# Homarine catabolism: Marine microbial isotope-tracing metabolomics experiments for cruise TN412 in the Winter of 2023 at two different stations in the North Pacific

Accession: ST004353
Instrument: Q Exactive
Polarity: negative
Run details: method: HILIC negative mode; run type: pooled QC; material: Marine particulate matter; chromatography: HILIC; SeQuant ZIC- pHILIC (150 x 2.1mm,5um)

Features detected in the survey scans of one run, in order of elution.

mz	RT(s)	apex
144.019	1231	5.6e4
240.089	1231	5.3e4
168.077	1231	4.9e4
82.048	1231	4.4e4
190.918	1232	4.6e4
61.001	1233	2.1e5
61.036	1235	8.2e4
125.071	1235	4.8e4
98.035	1236	1.8e5
148.062	1236	6.5e4
215.094	1236	6.0e4
211.073	1236	5.7e4
186.067	1236	4.2e4
139.014	1236	4.2e4
101.060	1238	1.3e5
71.013	1238	6.6e4
170.047	1238	5.1e4
122.054	1238	4.5e4
182.047	1239	5.2e4
201.078	1239	1.4e5
108.032	1240	4.9e4
111.936	1240	4.9e4
61.027	1241	7.2e4
93.019	1241	4.7e4
94.992	1242	1.3e5
214.081	1243	9.9e4
141.001	1243	7.8e4
263.912	1243	4.8e4
217.073	1244	6.2e4
158.055	1244	4.8e4
164.046	1245	2.2e5
134.071	1245	2.0e5
137.046	1245	1.5e5
117.045	1245	1.1e5
228.089	1245	1.0e5
156.056	1245	1.0e5
159.031	1245	1.0e5
162.030	1245	8.9e4
200.057	1245	8.9e4
118.004	1245	6.1e4
192.077	1245	5.9e4
209.068	1245	4.3e4
155.036	1246	7.4e4
232.084	1246	6.5e4
178.073	1246	5.5e4
201.089	1246	5.5e4
198.956	1246	5.5e4
194.057	1246	5.1e4
124.014	1246	4.6e4
91.012	1246	4.4e4
226.073	1248	5.8e4
187.073	1248	4.3e4
188.094	1250	5.2e4
205.073	1251	1.1e5
180.041	1251	5.5e4
96.032	1251	5.2e4
214.081	1251	1.0e5
99.055	1251	6.4e4
106.016	1251	4.9e4
83.993	1251	4.8e4
61.996	1252	4.0e5
189.041	1252	5.2e4
131.061	1252	4.7e4
193.973	1252	4.7e4
166.952	1252	4.3e4
121.028	1253	6.0e4
78.918	1253	5.6e4
199.073	1254	5.3e4
136.014	1255	5.7e4
126.019	1255	5.3e4
250.922	1256	4.2e4
61.036	1257	6.4e4
61.004	1258	5.2e4
119.043	1258	5.0e4
133.984	1259	2.0e5
121.029	1260	8.6e4
165.078	1261	1.3e5
112.003	1262	5.7e4
76.990	1263	4.3e5
241.084	1263	6.2e4
103.029	1263	5.2e4
93.019	1263	4.8e4
242.105	1263	4.7e4
129.045	1263	4.7e4
198.078	1264	1.7e5
191.057	1264	1.3e5
184.007	1264	6.1e4
107.060	1264	5.2e4
160.070	1264	4.8e4
220.944	1264	4.3e4
61.001	1264	3.9e5
149.035	1264	1.0e5
197.083	1264	5.3e4
64.005	1264	5.3e4
152.082	1264	4.9e4
226.896	1264	4.7e4
261.913	1264	4.6e4
214.080	1265	8.5e4
61.027	1265	7.1e4
61.004	1265	6.1e4
181.073	1265	4.7e4
126.066	1265	4.4e4
147.067	1266	4.2e5
161.046	1266	2.7e5
139.050	1266	2.3e5
150.030	1266	2.0e5
216.089	1266	1.7e5
117.020	1266	1.5e5
135.030	1266	1.5e5
135.067	1266	1.4e5
79.029	1266	1.4e5
94.040	1266	1.3e5
161.083	1266	1.2e5
84.027	1266	1.2e5
72.992	1266	1.1e5
126.030	1266	1.1e5
146.054	1266	1.0e5
162.078	1266	9.8e4
204.089	1266	8.6e4
116.034	1266	7.8e4
243.100	1266	7.4e4
165.041	1266	6.8e4
213.089	1266	6.4e4
229.084	1266	6.3e4
217.084	1266	6.2e4
206.068	1266	6.0e4
117.091	1266	5.3e4
151.070	1266	4.7e4
113.035	1267	2.5e5
73.016	1267	2.2e5
193.073	1267	1.2e5
112.039	1267	1.1e5
132.019	1267	1.0e5
135.019	1267	9.6e4
186.067	1267	5.4e4
246.100	1267	4.2e4
61.017	1268	3.1e5
119.024	1268	2.9e5
92.032	1268	1.2e5
143.035	1268	9.6e4
96.044	1268	6.0e4
202.073	1269	2.3e5
98.035	1269	1.7e5
127.050	1269	1.4e5
119.060	1269	1.2e5
95.060	1269	1.1e5
230.105	1269	7.8e4
185.046	1269	7.0e4
122.024	1269	6.5e4
123.067	1269	5.8e4
139.062	1269	5.0e4
163.070	1269	4.9e4
69.016	1270	6.2e4
66.017	1270	6.2e4
128.034	1270	5.8e4
80.024	1270	4.4e4
192.077	1271	5.4e4
109.941	1272	1.2e5
108.032	1272	4.8e4
153.066	1272	4.6e4
61.017	1273	2.9e5
61.996	1274	4.1e5
203.093	1274	1.0e5
84.044	1274	8.7e4
180.041	1274	6.4e4
213.089	1274	6.1e4
127.014	1274	5.7e4
110.071	1274	4.3e4
176.046	1277	1.1e5
132.039	1277	4.3e4
93.019	1277	4.2e4
76.003	1277	1.6e5
220.084	1277	5.9e4
218.068	1277	5.8e4
61.027	1278	6.1e4
198.956	1278	5.7e4
263.912	1278	5.6e4
85.003	1280	9.3e4
96.032	1280	6.6e4
156.041	1280	6.3e4
139.014	1280	5.9e4
215.069	1280	4.6e4
213.089	1281	6.3e4
230.068	1281	5.5e4
61.037	1281	4.6e4
170.047	1282	5.6e4
61.996	1284	3.9e5
114.019	1284	1.7e5
179.057	1284	1.4e5
151.070	1284	5.8e4
109.003	1284	5.4e4
166.952	1284	4.9e4
267.101	1284	4.4e4
122.024	1285	5.2e4
131.060	1285	4.8e4
61.017	1286	2.8e5
121.029	1286	1.1e5
200.094	1286	8.8e4
61.036	1286	7.1e4
131.043	1286	4.7e4
